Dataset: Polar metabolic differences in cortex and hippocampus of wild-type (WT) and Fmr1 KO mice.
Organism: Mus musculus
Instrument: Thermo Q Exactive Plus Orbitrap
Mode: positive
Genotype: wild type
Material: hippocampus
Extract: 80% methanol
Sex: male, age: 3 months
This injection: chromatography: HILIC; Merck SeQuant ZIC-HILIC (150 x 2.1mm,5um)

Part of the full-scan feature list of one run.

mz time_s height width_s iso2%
132.077 641 3.6e7 6 -
171.149 641 3.3e6 13 -
147.076 641 2.0e6 6 -
258.110 641 1.2e6 6 -
162.112 641 1.1e6 7 -
90.055 641 7.5e5 6 -
355.019 641 6.7e5 19 -
157.079 645 1.9e6 9 -
144.982 645 1.0e6 6 -
185.111 645 7.9e5 7 -
215.154 645 6.5e5 7 -
307.083 646 2.2e6 22 -
635.142 646 6.4e5 22 11
613.159 648 5.1e6 22 9
444.031 662 2.3e6 23 3
988.938 668 8.7e5 25 -
132.077 670 1.4e7 6 -
884.630 670 7.5e5 28 -
258.110 670 6.7e5 6 -
215.016 673 8.2e5 19 -
933.775 674 1.5e6 28 -
988.761 674 1.5e6 25 -
988.643 676 2.0e6 25 -
988.584 676 1.6e6 29 -
933.720 676 1.6e6 25 -
933.664 676 1.3e6 28 -
988.467 676 1.3e6 26 -
933.553 676 6.8e5 29 -
988.349 676 6.2e5 25 -
934.109 676 5.8e5 19 -
988.702 677 1.7e6 25 -
988.408 677 9.1e5 26 -
884.735 677 7.0e5 26 -
988.997 677 5.8e5 23 -
189.160 678 6.1e6 22 -
988.526 678 1.6e6 23 -
988.879 678 1.0e6 25 -
933.609 678 1.0e6 25 -
933.997 678 9.1e5 26 13
988.820 680 1.4e6 22 9
884.788 680 6.3e5 25 -
934.053 680 6.1e5 25 19
464.081 681 1.2e6 22 -
884.524 681 6.4e5 23 -
884.682 683 7.8e5 28 -
147.076 684 7.0e5 10 -
132.077 687 1.5e7 10 -
116.071 687 7.5e5 25 -
133.097 690 6.3e5 22 -
765.308 692 8.4e5 15 -
693.655 692 7.1e5 9 -
739.765 692 6.2e5 15 -
739.865 693 8.1e5 10 -
693.561 693 8.1e5 7 -
716.031 693 8.0e5 9 -
739.832 693 7.7e5 22 -
739.798 693 6.9e5 7 -
716.063 693 6.7e5 19 -
693.624 693 6.3e5 15 -
715.998 694 1.1e6 7 -
693.750 694 7.1e5 10 -
765.343 694 6.5e5 10 -
672.666 694 6.4e5 10 -
132.077 696 1.1e7 6 -
765.274 696 7.2e5 6 -
130.050 696 7.2e5 6 -
715.934 696 7.1e5 7 -
739.899 696 6.6e5 16 -
765.239 697 7.0e5 15 -
739.965 697 6.6e5 13 -
672.727 697 6.1e5 12 -
144.102 708 2.3e6 22 -
161.128 709 4.3e6 12 -
147.113 740 2.0e6 6 -
246.181 754 6.1e6 22 -
129.102 754 6.0e5 25 -
113.108 756 2.5e6 64 -
322.077 756 1.5e6 19 -
147.113 757 1.6e7 20 -
130.086 757 1.1e7 20 -
84.081 757 5.1e6 20 -
344.058 757 6.3e5 19 -
169.095 759 7.7e5 26 -
157.079 767 3.4e6 6 -
155.154 767 2.4e6 6 -
215.154 767 1.7e6 6 -
185.111 767 1.4e6 6 -
104.107 767 1.2e6 6 -
144.982 767 7.8e5 6 -
123.055 772 2.1e6 278 -
137.071 779 3.3e6 38 -
175.119 791 4.4e7 29 -
158.092 792 7.2e5 28 -
176.116 793 6.6e5 28 -
74.097 798 4.6e6 114 -
171.149 799 3.5e6 149 -
215.154 801 6.6e5 6 -
119.086 811 7.1e5 289 -
189.134 823 8.3e5 22 -
74.097 830 4.6e6 13 -
